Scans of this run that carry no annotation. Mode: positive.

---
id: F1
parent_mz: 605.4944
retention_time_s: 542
moz: [133.083, 135.119, 147.106, 153.124, 171.100, 171.137, 183.060, 185.154, 199.153, 199.174, 211.109, 227.127, 227.167, 227.197, 228.201, 257.245, 273.220, 303.188, 308.297, 337.106, 337.235, 365.137, 398.356, 433.314, 506.370, 553.420, 603.418, 603.468]
intensity: [15, 12, 12, 13, 18, 90, 12, 17, 12, 10, 14, 14, 13, 100, 17, 20, 22, 16, 10, 15, 13, 27, 19, 17, 13, 12, 29, 30]

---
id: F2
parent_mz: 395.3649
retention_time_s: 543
moz: [95.064, 105.065, 107.089, 111.115, 131.089, 145.096, 149.120, 150.099, 157.097, 159.116, 160.114, 161.072, 171.118, 172.114, 173.101, 187.143, 195.110, 199.147, 253.198, 271.228, 275.243, 283.225, 285.247, 290.284, 297.246, 297.274, 337.101, 380.399]
intensity: [39, 44, 63, 83, 80, 57, 67, 68, 30, 30, 59, 30, 40, 34, 43, 31, 41, 36, 59, 33, 35, 48, 57, 33, 30, 43, 100, 39]

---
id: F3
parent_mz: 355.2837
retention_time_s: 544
moz: [128.111, 237.104, 264.193, 293.146, 335.264, 353.203, 353.363]
intensity: [51, 76, 100, 57, 57, 21, 73]

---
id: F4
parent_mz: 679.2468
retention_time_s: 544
moz: [81.020, 103.079, 131.082, 133.067, 215.106, 227.198, 262.212, 273.259, 337.096, 338.100, 346.182, 359.107, 365.132, 366.071, 366.139, 367.133, 369.226, 393.226, 403.350, 517.375, 533.395, 551.515, 644.506, 660.430, 663.455, 676.428, 676.464, 677.433]
intensity: [7, 6, 7, 6, 4, 4, 8, 5, 44, 10, 5, 6, 100, 10, 18, 13, 6, 5, 5, 5, 5, 5, 6, 5, 11, 6, 7, 18]

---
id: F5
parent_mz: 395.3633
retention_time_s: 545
moz: [81.069, 93.067, 119.085, 133.053, 133.094, 137.135, 143.083, 145.097, 156.977, 157.085, 157.103, 159.107, 173.124, 199.147, 212.163, 217.152, 239.162, 241.181, 248.218, 255.186, 261.242, 301.260, 313.262, 337.113, 337.280, 377.288, 393.322, 395.358]
intensity: [14, 14, 17, 26, 12, 15, 11, 14, 15, 11, 15, 18, 14, 29, 11, 14, 10, 14, 16, 14, 16, 13, 13, 17, 17, 19, 10, 100]

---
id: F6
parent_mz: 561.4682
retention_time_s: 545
moz: [171.133, 177.113, 185.135, 199.165, 200.153, 227.196, 228.201, 230.172, 243.221, 256.221, 261.068, 271.230, 273.229, 299.265, 300.284, 315.243, 319.227, 339.868, 379.253, 385.320, 415.392, 417.343, 447.284, 467.302, 489.207, 504.315, 559.430, 559.472]
intensity: [10, 7, 5, 40, 5, 100, 25, 6, 5, 5, 4, 4, 4, 5, 4, 4, 4, 5, 5, 4, 7, 4, 5, 5, 5, 4, 12, 5]

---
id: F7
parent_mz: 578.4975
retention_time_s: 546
moz: [111.068, 156.072, 169.080, 171.131, 172.141, 189.115, 195.106, 199.153, 227.196, 228.198, 229.212, 273.211, 280.253, 281.100, 295.181, 365.247, 366.131, 370.249, 383.323, 404.291, 405.372, 435.269, 562.355, 575.325, 575.438, 576.384, 576.425, 578.498]
intensity: [8, 6, 7, 66, 7, 7, 6, 12, 75, 6, 10, 11, 6, 6, 16, 6, 6, 6, 8, 7, 6, 8, 8, 8, 8, 8, 6, 100]

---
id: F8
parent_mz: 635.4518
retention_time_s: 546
moz: [116.066, 129.058, 171.146, 175.093, 175.110, 178.138, 197.066, 197.088, 199.160, 227.192, 261.132, 264.266, 265.203, 277.183, 279.195, 293.150, 297.180, 307.207, 311.292, 365.128, 366.140, 423.359, 435.249, 450.291, 617.373, 632.455, 633.434, 635.447]
intensity: [10, 6, 7, 6, 7, 6, 22, 8, 10, 9, 6, 6, 6, 6, 7, 11, 8, 6, 6, 6, 7, 9, 14, 7, 8, 11, 12, 100]

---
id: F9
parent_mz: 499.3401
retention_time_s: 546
moz: [96.130, 155.140, 175.146, 215.093, 216.101, 227.172, 261.105, 289.259, 327.008, 332.243, 379.999, 463.387, 496.287, 497.407, 497.439, 497.474, 499.340]
intensity: [6, 11, 6, 4, 7, 8, 6, 9, 9, 5, 4, 6, 4, 12, 9, 5, 100]

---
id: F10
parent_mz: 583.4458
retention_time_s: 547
moz: [95.085, 111.115, 133.088, 173.119, 205.181, 261.215, 267.163, 297.234, 298.350, 300.289, 318.301, 326.201, 341.224, 360.163, 393.344, 395.367, 401.319, 411.306, 411.353, 412.354, 425.324, 441.323, 505.308, 525.332, 563.435, 563.464, 581.476, 583.453]
intensity: [4, 4, 3, 2, 4, 2, 3, 3, 3, 2, 3, 3, 3, 3, 2, 3, 4, 2, 5, 7, 3, 2, 3, 2, 4, 2, 3, 100]

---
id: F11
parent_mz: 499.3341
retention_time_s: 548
moz: [151.091, 215.111, 249.221, 261.092, 368.429, 396.362, 397.377, 479.438, 483.254, 497.345, 497.391, 499.335]
intensity: [6, 30, 12, 25, 6, 17, 21, 17, 19, 24, 36, 100]

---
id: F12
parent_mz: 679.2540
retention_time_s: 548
moz: [149.057, 199.150, 199.172, 203.092, 227.186, 279.228, 285.246, 297.241, 332.192, 337.051, 337.107, 338.105, 361.229, 365.089, 365.135, 365.195, 366.064, 366.143, 383.290, 386.328, 466.240, 591.334, 643.420, 675.403, 676.414, 676.491, 677.435, 677.564]
intensity: [6, 7, 8, 7, 7, 6, 9, 5, 5, 6, 46, 11, 5, 14, 100, 8, 7, 30, 9, 7, 5, 5, 6, 5, 6, 8, 6, 8]

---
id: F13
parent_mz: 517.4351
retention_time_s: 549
moz: [113.130, 127.111, 141.150, 145.120, 171.133, 181.122, 185.163, 189.116, 193.120, 199.169, 200.143, 201.182, 227.126, 227.197, 228.198, 229.208, 240.181, 255.239, 283.246, 336.236, 363.289, 367.357, 391.325, 431.342, 514.370, 514.481, 515.392, 515.431]
intensity: [4, 5, 3, 3, 18, 5, 4, 4, 4, 12, 4, 4, 2, 100, 5, 10, 5, 3, 3, 7, 4, 3, 3, 3, 2, 2, 5, 5]

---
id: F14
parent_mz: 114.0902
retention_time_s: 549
moz: [114.087]
intensity: [100]

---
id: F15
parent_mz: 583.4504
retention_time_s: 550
moz: [115.061, 117.081, 139.109, 153.090, 233.175, 237.147, 247.245, 261.188, 263.194, 295.223, 309.320, 329.228, 353.252, 354.275, 385.307, 389.239, 395.264, 395.383, 411.299, 445.169, 451.186, 522.432, 563.459, 563.524, 566.494, 581.334, 581.437, 583.452]
intensity: [13, 11, 10, 9, 8, 6, 8, 7, 7, 9, 8, 6, 8, 8, 8, 6, 6, 7, 8, 6, 7, 7, 8, 7, 11, 11, 38, 100]

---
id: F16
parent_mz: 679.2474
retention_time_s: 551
moz: [199.143, 199.172, 200.175, 213.150, 227.119, 227.201, 243.188, 253.199, 305.242, 337.093, 338.009, 338.110, 349.298, 365.136, 366.051, 366.088, 366.145, 366.364, 367.137, 399.168, 412.306, 438.271, 445.236, 517.384, 597.941, 645.479, 676.418, 677.520]
intensity: [7, 44, 7, 6, 6, 19, 5, 6, 8, 51, 8, 12, 8, 100, 8, 7, 17, 6, 7, 6, 6, 8, 6, 6, 7, 6, 7, 8]

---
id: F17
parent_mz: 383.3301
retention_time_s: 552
moz: [95.072, 107.056, 127.103, 143.085, 147.117, 149.115, 162.085, 163.149, 171.124, 183.173, 201.155, 247.241, 251.030, 255.191, 271.211, 312.283, 365.306, 368.303, 381.058, 381.129, 381.284, 383.327]
intensity: [6, 10, 12, 5, 5, 12, 11, 11, 5, 10, 10, 13, 7, 10, 8, 7, 4, 8, 11, 14, 6, 100]

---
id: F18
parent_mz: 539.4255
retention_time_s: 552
moz: [133.106, 142.065, 146.999, 168.102, 175.117, 193.126, 194.124, 210.979, 211.128, 233.209, 238.258, 250.233, 250.259, 255.136, 265.151, 280.225, 281.294, 282.902, 283.290, 299.115, 314.285, 321.328, 339.319, 505.416, 523.488, 537.354, 537.557, 539.429]
intensity: [6, 5, 5, 5, 5, 8, 8, 5, 20, 6, 5, 4, 7, 7, 4, 7, 4, 3, 4, 5, 4, 6, 7, 4, 4, 5, 6, 100]

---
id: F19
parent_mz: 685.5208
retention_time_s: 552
moz: [85.060, 109.096, 147.109, 163.147, 187.148, 195.103, 213.094, 224.127, 227.111, 233.097, 293.157, 309.202, 310.266, 369.210, 371.236, 385.833, 424.237, 427.310, 439.325, 439.376, 441.209, 467.304, 473.247, 483.364, 629.503, 682.557, 683.486, 685.522]
intensity: [3, 4, 4, 5, 4, 4, 4, 4, 6, 3, 3, 3, 4, 3, 4, 3, 4, 16, 3, 5, 4, 4, 3, 6, 3, 4, 12, 100]

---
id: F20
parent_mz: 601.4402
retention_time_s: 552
moz: [109.098, 289.084, 309.217, 317.176, 318.156, 319.174, 355.291, 365.141, 381.270, 381.299, 382.299, 383.262, 383.303, 384.284, 384.334, 411.309, 411.363, 412.363, 412.392, 413.299, 437.355, 438.330, 455.325, 466.396, 582.464, 598.414, 599.464, 601.445]
intensity: [16, 18, 15, 66, 22, 24, 22, 26, 23, 37, 16, 31, 39, 31, 16, 20, 37, 32, 20, 21, 53, 17, 18, 26, 21, 27, 16, 100]

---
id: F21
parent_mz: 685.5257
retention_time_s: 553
moz: [97.045, 98.063, 100.080, 109.104, 171.082, 171.109, 183.162, 201.100, 227.122, 228.038, 228.126, 317.200, 391.331, 399.260, 401.238, 405.272, 427.304, 428.310, 439.362, 440.376, 493.349, 501.334, 609.476, 610.463, 682.507, 683.396, 683.514, 685.522]
intensity: [5, 6, 5, 7, 7, 7, 5, 7, 35, 6, 6, 5, 5, 6, 5, 5, 80, 37, 25, 7, 5, 5, 20, 12, 8, 8, 34, 100]

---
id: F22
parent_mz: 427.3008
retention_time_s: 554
moz: [107.088, 109.090, 111.119, 125.096, 161.096, 161.134, 163.146, 176.151, 183.173, 189.165, 193.170, 201.154, 204.180, 205.189, 206.203, 207.168, 208.079, 215.124, 220.206, 227.130, 228.185, 234.203, 244.202, 253.290, 259.208, 301.247, 399.329, 427.302]
intensity: [9, 13, 12, 8, 8, 9, 12, 8, 10, 17, 8, 9, 15, 8, 8, 11, 9, 9, 8, 10, 8, 9, 8, 9, 11, 9, 9, 100]

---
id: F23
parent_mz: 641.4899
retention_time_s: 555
moz: [156.095, 183.103, 183.176, 184.123, 189.108, 227.117, 227.197, 273.250, 297.242, 299.247, 331.079, 340.348, 341.268, 383.282, 411.243, 411.311, 412.316, 414.296, 427.313, 439.329, 440.330, 441.369, 467.407, 468.373, 584.347, 622.528, 639.484, 641.492]
intensity: [3, 3, 4, 3, 3, 7, 4, 3, 3, 3, 3, 3, 3, 10, 3, 13, 3, 3, 6, 7, 3, 3, 4, 3, 3, 3, 6, 100]

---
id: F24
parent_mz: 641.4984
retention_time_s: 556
moz: [97.097, 111.107, 149.091, 155.102, 173.114, 183.156, 211.201, 218.178, 245.105, 307.254, 325.196, 355.249, 356.239, 383.266, 384.285, 411.195, 411.250, 411.321, 412.316, 413.319, 427.317, 439.316, 439.349, 604.430, 639.422, 639.458, 639.522, 641.491]
intensity: [3, 4, 4, 3, 3, 4, 4, 3, 3, 5, 5, 7, 8, 11, 5, 3, 8, 29, 9, 4, 4, 9, 13, 4, 4, 3, 4, 100]

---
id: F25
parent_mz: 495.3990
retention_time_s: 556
moz: [147.867, 153.160, 172.140, 195.112, 272.243, 296.210, 323.199, 326.193, 377.334, 381.139, 381.764, 405.339, 420.348, 475.398, 477.477, 487.732, 489.775, 489.812, 493.363, 493.420, 495.398]
intensity: [4, 5, 12, 9, 3, 6, 9, 8, 8, 6, 5, 5, 3, 4, 5, 5, 4, 10, 7, 7, 100]

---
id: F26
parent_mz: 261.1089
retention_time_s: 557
moz: [260.417, 261.112, 261.491]
intensity: [4, 100, 5]

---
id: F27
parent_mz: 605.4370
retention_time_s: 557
moz: [147.099, 189.106, 195.096, 227.169, 227.194, 235.118, 285.031, 293.194, 311.231, 319.141, 319.177, 319.212, 365.089, 365.144, 377.224, 405.327, 423.365, 433.323, 439.304, 461.326, 467.393, 489.381, 571.486, 589.450, 603.418, 603.454, 603.533, 605.440]
intensity: [11, 10, 8, 9, 21, 11, 11, 8, 9, 10, 20, 10, 14, 18, 8, 8, 9, 12, 10, 19, 14, 10, 7, 9, 35, 18, 15, 100]

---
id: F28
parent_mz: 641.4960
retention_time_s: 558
moz: [154.110, 169.074, 266.146, 282.257, 285.253, 291.127, 337.107, 359.192, 400.287, 408.234, 411.175, 411.319, 411.365, 412.342, 414.266, 418.387, 425.312, 428.305, 439.313, 440.329, 441.321, 458.257, 467.401, 467.438, 609.481, 638.500, 639.490, 641.490]
intensity: [12, 9, 12, 10, 14, 10, 22, 9, 9, 15, 9, 22, 12, 15, 15, 10, 10, 9, 10, 12, 9, 11, 9, 9, 13, 9, 36, 100]

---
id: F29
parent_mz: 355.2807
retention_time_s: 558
moz: [221.154, 355.278]
intensity: [12, 100]

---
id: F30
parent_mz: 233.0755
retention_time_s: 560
moz: [178.066, 189.132, 228.918, 233.072]
intensity: [15, 28, 17, 100]

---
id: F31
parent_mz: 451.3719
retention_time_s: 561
moz: [197.178, 229.210, 310.295, 322.351, 365.123, 419.890, 424.425, 429.268, 431.309, 433.461, 449.341, 451.375]
intensity: [6, 8, 10, 7, 3, 3, 6, 9, 5, 5, 5, 100]

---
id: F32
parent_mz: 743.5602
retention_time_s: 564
moz: [117.088, 119.086, 166.088, 169.114, 170.054, 171.122, 195.015, 227.164, 228.177, 230.198, 245.168, 247.233, 264.271, 280.181, 305.173, 411.334, 418.980, 429.358, 439.133, 439.372, 571.367, 575.486, 740.458, 740.603, 741.447, 741.568, 741.631, 743.556]
intensity: [6, 5, 5, 6, 8, 7, 6, 5, 15, 6, 5, 6, 5, 6, 5, 6, 7, 6, 6, 6, 5, 6, 5, 8, 6, 13, 8, 100]

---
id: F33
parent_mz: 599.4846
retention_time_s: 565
moz: [116.067, 116.105, 125.095, 153.099, 165.158, 183.160, 201.151, 233.173, 257.207, 285.232, 315.148, 316.165, 343.245, 344.242, 365.140, 383.321, 397.297, 399.296, 399.327, 400.317, 439.372, 467.804, 505.337, 581.471, 582.439, 582.499, 597.394, 597.457]
intensity: [24, 24, 26, 25, 28, 24, 47, 30, 97, 25, 23, 28, 44, 46, 49, 38, 41, 78, 47, 30, 65, 23, 27, 100, 27, 30, 28, 34]

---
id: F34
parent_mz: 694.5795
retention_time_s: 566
moz: [133.088, 169.102, 171.135, 183.172, 186.124, 199.093, 199.174, 227.152, 227.198, 228.203, 255.144, 255.193, 255.226, 256.233, 349.110, 385.190, 421.292, 423.361, 431.284, 447.311, 567.346, 595.436, 679.583, 691.482, 692.425, 692.545, 692.597, 694.585]
intensity: [10, 10, 10, 10, 13, 8, 19, 8, 100, 10, 11, 19, 80, 20, 9, 9, 9, 12, 8, 10, 8, 8, 9, 15, 8, 17, 12, 91]

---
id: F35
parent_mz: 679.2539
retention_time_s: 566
moz: [195.100, 199.164, 209.118, 210.190, 217.117, 227.195, 240.038, 250.074, 255.226, 268.239, 279.157, 307.300, 308.272, 335.152, 337.107, 338.079, 365.137, 366.148, 367.135, 391.228, 439.391, 455.363, 621.362, 638.485, 659.543, 676.500, 677.449, 677.514]
intensity: [9, 7, 7, 5, 4, 5, 7, 5, 13, 5, 4, 5, 4, 4, 50, 7, 100, 27, 4, 4, 5, 5, 4, 5, 4, 9, 6, 14]

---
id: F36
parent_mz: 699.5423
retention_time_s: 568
moz: [125.097, 163.076, 190.121, 199.130, 199.155, 243.179, 257.237, 258.239, 265.208, 282.247, 282.285, 299.260, 309.178, 337.108, 344.203, 353.212, 355.269, 385.217, 399.304, 423.332, 485.341, 522.245, 696.546, 697.355, 697.436, 697.473, 697.523, 697.612]
intensity: [35, 26, 24, 25, 27, 29, 26, 29, 23, 22, 33, 23, 23, 23, 24, 41, 23, 25, 23, 26, 29, 23, 48, 27, 31, 65, 100, 37]

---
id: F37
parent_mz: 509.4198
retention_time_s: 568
moz: [139.074, 173.142, 183.202, 213.065, 261.991, 317.161, 326.260, 337.095, 405.393, 453.507, 469.367, 491.718, 495.913, 507.367, 507.408]
intensity: [100, 70, 100, 39, 22, 51, 80, 67, 47, 54, 19, 53, 14, 61, 47]

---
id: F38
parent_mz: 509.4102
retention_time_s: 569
moz: [227.193, 233.068, 283.209, 400.463, 423.239, 505.982, 507.078, 507.255, 507.417, 509.418]
intensity: [4, 5, 3, 2, 2, 2, 2, 4, 3, 100]

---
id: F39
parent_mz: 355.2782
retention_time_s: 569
moz: [227.118, 245.223, 263.190, 268.909, 295.196]
intensity: [39, 87, 92, 47, 100]

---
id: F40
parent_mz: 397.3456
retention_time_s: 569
moz: [93.067, 95.084, 133.098, 134.101, 139.144, 175.081, 185.134, 197.136, 219.788, 239.144, 241.177, 254.191, 275.234, 276.247, 299.278, 324.334, 337.104, 338.115, 367.292, 379.317, 390.339, 393.478, 394.758, 395.362, 395.406, 397.340]
intensity: [9, 13, 15, 10, 5, 8, 13, 9, 4, 6, 7, 4, 5, 3, 10, 10, 8, 5, 8, 10, 3, 6, 7, 28, 6, 100]

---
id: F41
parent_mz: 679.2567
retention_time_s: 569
moz: [111.119, 195.115, 199.167, 209.067, 227.181, 227.202, 228.197, 232.175, 255.186, 255.237, 257.238, 261.222, 282.243, 337.058, 337.104, 338.074, 338.102, 345.266, 365.132, 366.135, 375.163, 411.367, 532.368, 613.453, 663.420, 677.354, 677.493, 677.545]
intensity: [4, 4, 5, 4, 6, 11, 8, 5, 4, 14, 6, 3, 4, 8, 45, 4, 5, 5, 100, 31, 3, 4, 4, 4, 4, 5, 13, 10]

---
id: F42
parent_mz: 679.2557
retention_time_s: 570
moz: [195.099, 210.109, 217.102, 227.193, 271.194, 294.215, 325.198, 336.963, 337.098, 338.033, 338.099, 339.104, 364.870, 365.132, 366.134, 367.117, 367.151, 387.307, 397.251, 477.319, 527.615, 534.396, 619.436, 620.447, 676.501, 677.414, 677.490, 677.529]
intensity: [6, 4, 4, 18, 4, 4, 4, 5, 55, 4, 12, 5, 4, 100, 38, 4, 4, 5, 4, 4, 5, 5, 6, 4, 4, 5, 15, 11]

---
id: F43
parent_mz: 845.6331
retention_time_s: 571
moz: [129.091, 175.121, 176.035, 189.043, 227.204, 228.205, 233.170, 253.158, 275.188, 282.259, 284.260, 289.110, 356.279, 365.205, 423.157, 426.361, 462.244, 532.442, 547.475, 549.377, 617.416, 792.584, 808.015, 842.534, 842.671, 843.588, 843.630, 845.623]
intensity: [12, 17, 8, 8, 19, 8, 8, 9, 8, 8, 9, 8, 8, 7, 8, 10, 9, 10, 8, 7, 11, 9, 17, 8, 29, 27, 18, 100]

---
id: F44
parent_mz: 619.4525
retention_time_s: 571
moz: [95.081, 111.078, 115.044, 157.108, 181.088, 183.158, 225.181, 226.224, 227.181, 259.139, 305.124, 316.256, 316.945, 319.199, 352.943, 365.113, 366.178, 383.191, 397.269, 397.299, 419.279, 420.271, 421.280, 423.306, 455.950, 461.372, 601.516, 619.457]
intensity: [4, 5, 5, 6, 5, 4, 7, 4, 13, 6, 5, 5, 4, 5, 4, 5, 5, 4, 6, 9, 11, 4, 10, 5, 4, 5, 4, 100]

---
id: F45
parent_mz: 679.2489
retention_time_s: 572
moz: [176.959, 210.111, 223.078, 229.138, 284.246, 323.303, 337.043, 337.106, 338.109, 339.107, 345.238, 365.136, 366.145, 367.153, 379.212, 379.255, 380.244, 393.219, 397.300, 410.324, 471.243, 477.229, 629.939, 675.402, 676.509, 677.351, 677.448, 677.519]
intensity: [3, 4, 4, 4, 4, 4, 5, 40, 11, 3, 4, 100, 20, 5, 4, 5, 3, 4, 3, 4, 3, 4, 3, 4, 4, 5, 7, 19]

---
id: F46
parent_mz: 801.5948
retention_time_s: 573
moz: [176.995, 223.135, 228.210, 229.214, 233.169, 261.134, 277.214, 278.218, 319.122, 338.109, 339.102, 359.014, 363.272, 365.159, 385.277, 393.307, 397.271, 401.235, 471.271, 617.421, 759.328, 783.318, 797.636, 798.500, 798.642, 799.533, 799.589, 801.601]
intensity: [3, 3, 6, 5, 4, 4, 3, 3, 3, 4, 3, 2, 3, 3, 4, 2, 2, 4, 3, 3, 3, 4, 4, 3, 4, 7, 10, 100]

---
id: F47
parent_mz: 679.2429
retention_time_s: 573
moz: [171.097, 183.178, 211.069, 223.126, 227.103, 243.799, 254.200, 283.236, 283.265, 298.179, 321.200, 337.108, 338.105, 339.107, 363.202, 365.029, 365.135, 366.136, 367.126, 367.362, 379.253, 399.301, 412.376, 477.343, 506.329, 676.564, 676.605, 677.494]
intensity: [6, 6, 8, 6, 6, 4, 5, 5, 9, 5, 5, 52, 9, 5, 5, 9, 100, 26, 15, 5, 7, 8, 5, 5, 5, 10, 5, 90]

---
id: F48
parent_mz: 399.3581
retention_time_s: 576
moz: [97.040, 163.150, 164.162, 187.140, 191.904, 213.144, 241.189, 315.041, 338.085, 341.223, 381.287, 397.335, 397.379]
intensity: [69, 100, 38, 86, 61, 46, 51, 35, 59, 39, 38, 44, 38]

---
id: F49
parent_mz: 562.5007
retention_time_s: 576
moz: [199.151, 227.196, 228.201, 255.230, 256.231, 257.237, 395.451, 545.466, 546.479, 562.502]
intensity: [3, 100, 17, 40, 5, 3, 2, 6, 4, 23]

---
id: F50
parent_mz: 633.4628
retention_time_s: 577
moz: [169.105, 171.916, 183.163, 195.097, 196.103, 227.202, 255.213, 283.250, 318.162, 319.155, 322.190, 337.106, 365.105, 365.140, 425.176, 433.292, 439.242, 439.354, 440.377, 461.366, 462.341, 467.350, 468.352, 489.295, 489.367, 625.996, 631.476, 633.463]
intensity: [3, 3, 2, 3, 3, 5, 3, 2, 4, 3, 3, 2, 2, 3, 3, 6, 3, 4, 4, 3, 3, 2, 2, 2, 2, 2, 4, 100]

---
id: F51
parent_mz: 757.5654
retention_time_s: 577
moz: [109.103, 129.088, 205.121, 207.097, 227.185, 262.249, 275.106, 277.182, 279.217, 301.285, 358.248, 395.199, 411.374, 445.181, 479.428, 507.425, 551.489, 574.545, 575.563, 607.483, 619.443, 633.435, 711.966, 736.617, 746.076, 754.600, 755.548, 755.638]
intensity: [57, 58, 50, 52, 61, 100, 69, 48, 41, 45, 46, 51, 41, 45, 52, 46, 46, 89, 47, 50, 93, 47, 67, 70, 51, 74, 96, 78]

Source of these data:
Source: Homo sapiens
Instrument: maXis
Study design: Skin swabs from human donor bodies decomposing outdoors at three facilities across seasons were profiled by untargeted LC-MS/MS. The study links metabolite changes during decomposition with microbial communities and aims to support postmortem interval prediction.
Material: skin swab
Method: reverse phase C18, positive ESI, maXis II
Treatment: decomposition of donor body outdoors
Clinical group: deceased
Extract: 80% methanol
Study: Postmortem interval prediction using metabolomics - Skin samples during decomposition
